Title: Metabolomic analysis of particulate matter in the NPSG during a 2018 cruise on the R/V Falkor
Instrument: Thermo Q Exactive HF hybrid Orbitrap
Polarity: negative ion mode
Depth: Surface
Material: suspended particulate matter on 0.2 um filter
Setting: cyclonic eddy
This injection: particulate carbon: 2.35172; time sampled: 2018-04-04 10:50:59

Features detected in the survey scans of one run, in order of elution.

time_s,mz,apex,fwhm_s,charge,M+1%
342,123.044,1.1e5,43,-,-
342,216.095,1.0e5,6,-,-
342,96.969,1.0e5,8,-,-
342,387.203,8.8e4,10,-,-
343,60.957,2.6e5,24,-,-
343,287.114,2.0e5,108,-,-
343,205.108,1.4e5,45,-,-
343,78.918,1.0e5,20,-,-
344,249.098,1.8e5,61,-,-
344,61.009,1.3e5,14,-,-
344,449.240,1.2e5,22,-,-
345,116.071,3.1e5,21,-,-
346,61.017,4.4e5,8,-,-
346,373.187,1.5e5,78,-,-
346,139.075,9.2e4,7,-,-
346,199.061,9.0e4,14,-,-
347,60.967,5.2e5,5,-,-
347,235.082,2.0e5,47,-,-
347,131.083,1.4e5,21,-,-
347,389.219,9.6e4,14,-,-
348,363.166,1.9e5,114,-,-
348,166.050,9.9e4,39,-,-
348,96.008,9.5e4,16,-,-
349,227.201,1.4e5,14,-,-
349,137.060,7.2e4,7,-,-
350,275.114,3.1e5,79,-,-
350,158.007,1.1e5,22,-,-
350,122.060,8.1e4,4,-,-
350,333.192,7.2e4,5,-,-
351,127.039,3.8e5,173,-,-
351,60.974,2.0e5,30,-,-
351,229.072,1.3e5,25,-,-
351,315.182,1.1e5,7,-,-
351,211.097,7.9e4,22,-,-
352,97.065,3.4e5,204,-,-
352,151.062,1.9e5,16,-,-
352,359.172,1.6e5,45,-,-
352,343.177,1.0e5,17,-,-
352,231.087,5.1e5,126,-,-
352,60.869,5.1e5,11,-,-
352,65.013,4.8e5,5,-,-
352,134.035,3.9e5,5,-,-
352,92.024,3.9e5,5,-,-
352,131.035,3.6e5,4,-,-
352,65.997,3.3e5,8,-,-
352,105.045,3.1e5,8,-,-
352,130.040,3.1e5,4,-,-
352,148.051,2.9e5,5,-,-
352,121.051,2.8e5,5,-,-
352,123.055,2.8e5,5,-,-
352,150.066,2.8e5,5,-,-
352,136.051,2.8e5,5,-,-
352,186.078,2.7e5,5,-,-
352,118.040,2.6e5,5,-,-
352,171.067,2.5e5,5,-,-
352,162.041,2.5e5,21,-,-
352,138.066,2.4e5,5,-,-
352,163.062,2.4e5,6,-,-
352,133.051,2.3e5,11,-,-
352,191.092,1.8e5,9,-,-
352,111.055,1.5e5,26,-,-
352,108.019,1.5e5,16,-,-
352,97.040,1.4e5,9,-,-
352,61.998,1.4e5,7,-,-
352,213.089,1.3e5,6,-,-
352,93.008,1.2e5,9,-,-
352,191.056,9.2e4,8,-,-
353,82.040,3.8e5,5,-,-
353,82.029,3.7e5,6,-,-
353,99.019,1.4e5,18,-,-
353,562.875,9.9e4,7,-,-
353,122.966,7.9e4,13,-,-
354,267.074,2.2e5,13,-,-
354,125.060,1.3e5,29,-,-
354,325.185,9.8e4,15,-,-
354,291.109,7.4e4,5,-,-
355,201.077,3.8e5,132,-,-
355,139.016,1.8e5,27,-,-
355,301.129,1.8e5,68,-,-
355,261.135,1.7e5,48,-,-
355,403.197,1.4e5,8,-,-
355,243.160,8.0e4,5,-,-
356,393.214,1.6e5,41,-,-
356,225.113,1.1e5,21,-,-
356,60.016,1.0e5,8,-,-
356,215.056,9.9e4,16,-,-
356,349.151,9.8e4,15,-,-
357,329.161,1.8e5,48,-,-
357,111.019,1.2e5,21,-,-
358,112.984,9.0e4,7,-,-
359,123.044,9.6e4,6,-,-
360,135.944,2.8e5,173,-,-
360,185.118,1.5e5,40,-,-
360,151.039,9.6e4,13,-,-
361,61.004,1.5e5,12,-,-
361,137.940,1.3e5,25,-,-
361,74.024,1.3e5,4,-,-
361,96.969,7.9e4,5,-,-
362,60.967,5.5e5,5,-,-
362,61.027,2.3e5,9,-,-
362,194.905,9.0e4,7,-,-
364,287.150,1.2e5,57,-,-
364,139.075,9.1e4,18,-,-
367,60.869,5.1e5,5,-,-
367,243.160,1.0e5,16,-,-
368,127.075,1.4e5,42,-,-
368,227.201,1.3e5,32,-,-
368,200.173,1.2e5,24,-,-
368,186.078,1.2e5,11,-,-
369,60.976,1.3e5,9,-,-
370,393.214,1.0e5,21,-,-
370,158.007,1.0e5,13,-,-
371,60.974,1.9e5,32,-,-
371,61.010,1.6e5,13,-,-
371,156.942,1.5e5,16,-,-
371,247.082,1.3e5,87,-,-
372,247.119,1.8e5,98,-,-
372,215.056,1.2e5,10,-,-
373,66.009,1.8e5,15,-,-
373,99.019,1.8e5,8,-,-
373,100.039,1.2e5,22,-,-
373,346.872,1.1e5,8,-,-
373,321.156,1.1e5,10,-,-
373,255.124,9.0e4,17,-,-
373,113.023,8.7e4,5,-,-
373,93.008,8.2e4,7,-,-
374,117.018,1.0e5,6,-,-
375,132.056,6.4e5,14,-,-
375,65.997,2.5e5,8,-,-
375,74.024,1.4e5,9,-,-
375,301.166,1.4e5,16,-,-
375,319.140,1.4e5,79,-,-
375,138.019,8.0e4,10,-,-
376,471.943,1.5e5,17,-,-
376,110.035,1.1e5,8,-,-
377,60.869,5.2e5,5,-,-
377,150.055,1.4e5,23,-,-
377,138.066,1.4e5,7,-,-
377,111.019,1.3e5,26,-,-
377,96.056,1.3e5,8,-,-
377,97.028,1.1e5,7,-,-
377,349.151,9.9e4,12,-,-
377,183.102,7.4e4,6,-,-
378,129.055,6.2e5,161,-,-
378,61.027,2.6e5,38,-,-
378,136.039,2.1e5,16,-,-
378,227.357,1.8e5,63,-,-
378,126.986,1.3e5,30,-,-
378,64.000,1.2e5,7,-,-
378,122.060,1.0e5,60,-,-
379,215.165,9.6e4,6,-,-
380,99.044,4.0e5,92,-,-
380,71.013,1.3e5,13,-,-
381,143.070,4.1e5,142,-,-
381,83.049,1.9e5,143,-,-
382,117.055,1.6e5,47,-,-
382,109.028,7.7e4,13,-,-
383,78.918,1.4e5,27,-,-
383,290.133,1.3e5,21,-,-
383,170.996,1.0e5,26,-,-
384,405.214,1.5e5,13,-,-
384,299.114,1.2e5,11,-,-
384,169.050,1.1e5,17,-,-
384,131.035,3.5e5,9,-,-
384,107.043,2.7e5,5,-,-
384,61.010,1.7e5,27,-,-
384,162.067,1.7e5,5,-,-
384,180.958,1.7e5,43,-,-
384,199.061,1.5e5,10,-,-
384,299.150,1.3e5,32,-,-
385,60.016,1.4e5,18,-,-
385,345.156,1.3e5,11,-,-
385,125.060,1.0e5,17,-,-
385,123.044,9.7e4,9,-,-
385,125.899,8.3e4,5,-,-
386,92.024,4.2e5,14,-,-
386,60.974,1.9e5,31,-,-
386,205.108,1.1e5,22,-,-
387,91.029,6.7e5,8,-,-
387,82.040,4.6e5,5,-,-
387,65.013,4.4e5,5,-,-
387,123.055,4.0e5,9,-,-
387,65.997,2.9e5,24,-,-
387,189.077,2.8e5,60,-,-
387,150.066,2.5e5,7,-,-
387,125.035,1.6e5,16,-,-
388,60.869,6.3e5,7,-,-
388,245.139,1.3e5,39,-,-
388,133.984,1.2e5,20,-,-
389,172.957,6.6e5,109,-,-
389,283.119,1.6e5,8,-,-
389,301.166,1.4e5,7,-,-
389,119.034,1.1e5,33,-,-
389,150.055,1.1e5,25,-,-
390,405.213,1.3e5,11,-,-
390,359.171,1.0e5,6,-,-
391,189.040,9.5e4,6,-,-
392,165.019,2.0e5,41,-,-
393,80.964,5.1e5,37,-,-
393,137.035,1.4e5,20,-,-
393,90.009,8.8e4,5,-,-
394,105.045,3.4e5,15,-,-
394,130.040,3.3e5,4,-,-
394,227.355,1.8e5,20,-,-
394,61.004,1.8e5,9,-,-
394,261.098,1.7e5,53,-,-
394,293.125,9.5e4,6,-,-
394,173.957,9.3e4,10,-,-
394,169.050,7.9e4,8,-,-
394,199.133,7.7e4,7,-,-
395,92.024,6.0e5,5,-,-
395,68.013,4.5e5,5,-,-
395,82.029,4.4e5,13,-,-
395,136.051,4.4e5,5,-,-
395,107.043,4.3e5,5,-,-
395,148.051,4.2e5,9,-,-
395,110.035,3.3e5,14,-,-
395,171.067,3.3e5,7,-,-
395,66.009,3.2e5,5,-,-
395,107.024,2.8e5,7,-,-
395,122.035,2.5e5,4,-,-
395,133.051,2.2e5,5,-,-
395,95.024,2.0e5,14,-,-
395,138.066,1.9e5,18,-,-
395,146.071,1.4e5,7,-,-
395,146.035,1.3e5,5,-,-
395,64.000,1.2e5,10,-,-
395,285.135,1.2e5,5,-,-
395,185.045,9.5e4,19,-,-
396,373.187,1.2e5,13,-,-
396,215.165,1.2e5,12,-,-
396,562.875,1.2e5,14,-,-
396,100.039,1.6e5,14,-,-
397,345.156,1.4e5,26,-,-
397,111.019,1.3e5,11,-,-
397,194.905,9.9e4,23,-,-
397,170.996,9.2e4,9,-,-
398,154.947,3.6e5,111,-,-
398,311.169,1.5e5,45,-,-
398,261.135,1.4e5,22,-,-
399,349.187,1.2e5,16,-,-
399,301.129,1.1e5,23,-,-
400,105.935,1.1e5,6,-,-
400,205.159,8.8e4,5,-,-
401,133.015,3.1e5,13,-,-
401,127.075,1.4e5,39,-,-
401,169.086,1.4e5,8,-,-
401,72.008,1.1e5,14,-,-
401,359.172,1.0e5,6,-,-
401,189.113,1.0e5,8,-,-
402,65.013,4.5e5,4,-,-
402,108.019,1.6e5,11,-,-
402,325.184,9.6e4,21,-,-
403,101.023,2.4e5,32,-,-
403,160.097,1.6e5,17,-,-
403,206.075,9.9e4,14,-,-
403,199.134,9.5e4,11,-,-
403,215.056,7.3e4,5,-,-
404,127.039,4.0e5,43,-,-
404,136.012,1.3e5,17,-,-
404,125.035,1.0e5,7,-,-
404,293.161,1.0e5,7,-,-
404,151.039,9.1e4,14,-,-
405,190.022,1.9e5,11,-,-
405,166.050,1.3e5,46,-,-
405,277.166,1.2e5,5,-,-
405,191.056,1.2e5,9,-,-
405,172.023,1.6e5,19,-,-
405,111.044,1.5e5,84,-,-
405,198.078,8.2e4,7,-,-
406,200.173,1.3e5,11,-,-
408,172.976,1.1e5,25,-,-
409,130.040,4.5e5,6,-,-
409,121.051,4.3e5,5,-,-
409,61.027,2.9e5,14,-,-
409,146.071,2.2e5,9,-,-
409,60.979,2.0e5,13,-,-
409,137.940,1.5e5,57,-,-
410,102.055,1.2e5,7,-,-
410,285.135,1.1e5,20,-,-
410,133.040,9.4e4,11,-,-
411,96.008,1.1e5,14,-,-
412,203.056,1.6e5,56,-,-
412,61.005,1.5e5,12,-,-
412,301.166,1.3e5,24,-,-
412,105.935,1.1e5,19,-,-
412,405.214,9.4e4,11,-,-
413,348.870,9.9e4,7,-,-
413,255.088,8.6e4,6,-,-
414,173.081,3.1e5,43,-,-
414,140.965,3.0e5,35,-,-
414,217.072,2.0e5,8,-,-
414,243.087,1.4e5,30,-,-
414,169.086,1.0e5,8,-,-
414,129.018,4.5e5,201,-,-
414,134.035,3.3e5,6,-,-
414,157.051,3.1e5,13,-,-
414,151.025,2.8e5,12,-,-
414,119.034,1.5e5,26,-,-
414,227.201,1.3e5,35,-,-
414,363.166,1.2e5,14,-,-
414,156.942,1.1e5,26,-,-
414,373.187,9.4e4,9,-,-
414,215.165,8.3e4,9,-,-
415,60.870,5.6e5,16,-,-
415,120.056,4.5e5,4,-,-
415,163.062,2.6e5,12,-,-
415,186.078,2.4e5,10,-,-
415,162.066,2.0e5,18,-,-
415,198.078,1.6e5,8,-,-
415,111.019,1.6e5,7,-,-
415,74.024,1.5e5,14,-,-
415,96.969,1.3e5,39,-,-
415,199.061,9.2e4,13,-,-
415,260.122,8.8e4,9,-,-
417,245.139,1.3e5,18,-,-
417,189.040,8.9e4,5,-,-
418,92.024,3.7e5,8,-,-
418,110.035,2.0e5,42,-,-
418,412.148,1.8e5,16,-,-
418,108.019,1.6e5,8,-,-
418,158.007,1.2e5,22,-,-
418,149.046,1.1e5,14,-,-
418,389.182,1.0e5,6,-,-
418,116.071,9.2e4,6,-,-
419,171.067,3.3e5,8,-,-
419,175.061,2.8e5,41,-,-
419,60.974,1.8e5,27,-,-
419,346.872,1.2e5,15,-,-
420,131.035,4.0e5,5,-,-
420,122.035,2.2e5,10,-,-
420,144.056,1.7e5,31,-,-
420,247.082,1.7e5,52,-,-
420,121.040,1.3e5,8,-,-
420,166.050,1.1e5,5,-,-
421,60.869,4.8e5,5,-,-
421,161.045,4.7e5,74,-,-
421,124.121,2.1e5,13,-,-
421,169.050,7.2e4,7,-,-
422,125.060,1.3e5,24,-,-
422,331.140,9.4e4,6,-,-
423,61.027,2.9e5,25,-,-
424,263.114,2.9e5,79,-,-
424,560.876,2.9e5,59,-,-
424,100.039,1.1e5,15,-,-
425,114.935,5.5e5,44,-,-
425,255.087,1.1e5,7,-,-
426,131.035,3.8e5,5,-,-
426,66.009,2.7e5,10,-,-
426,148.961,2.3e5,62,-,-
426,99.019,1.9e5,5,-,-
426,249.098,1.6e5,74,-,-
426,200.173,9.4e4,11,-,-
426,123.044,9.0e4,9,-,-
427,103.039,1.8e5,53,-,-
427,336.327,9.3e4,11,-,-
428,71.013,1.3e5,11,-,-
429,80.964,6.0e5,35,-,-
431,61.017,4.1e5,7,-,-
432,156.000,1.1e5,5,-,-
433,304.681,3.7e5,29,-,-
433,198.078,1.5e5,5,-,-
433,158.007,1.1e5,16,-,-
434,155.001,1.4e5,18,-,-
434,117.018,7.6e4,9,-,-
434,308.677,1.1e5,14,-,-
435,306.678,2.6e5,40,-,-
435,61.005,1.5e5,8,-,-
435,153.066,1.1e5,6,-,-
436,167.851,4.2e5,36,-,-
436,134.960,2.6e5,24,-,-
436,61.036,2.5e5,70,-,-
436,61.008,2.0e5,23,-,-
436,114.019,1.6e5,34,-,-
436,191.056,1.0e5,14,-,-
438,299.685,5.6e5,28,-,-
438,302.683,2.5e5,40,-,-
438,180.841,1.6e5,10,-,-
438,199.134,1.1e5,6,-,-
439,307.678,2.4e5,13,-,-
439,124.051,1.9e5,43,-,-
439,99.019,1.5e5,8,-,-
439,229.108,1.4e5,20,-,-
441,111.055,2.7e5,10,-,-
441,107.043,2.4e5,13,-,-
441,95.024,1.9e5,16,-,-
441,294.689,1.6e5,12,-,-
441,93.008,1.3e5,4,-,-
441,125.035,1.1e5,11,-,-
442,131.035,4.2e5,14,-,-
442,121.051,3.5e5,10,-,-
442,157.015,1.7e5,53,-,-
443,130.040,4.2e5,17,-,-
443,129.018,3.2e5,54,-,-
443,147.066,2.1e5,22,-,-
443,227.129,1.7e5,15,-,-
443,241.108,1.6e5,21,-,-
443,301.889,1.5e5,19,-,-
444,373.607,3.7e5,8,-,-
444,60.974,2.1e5,41,-,-
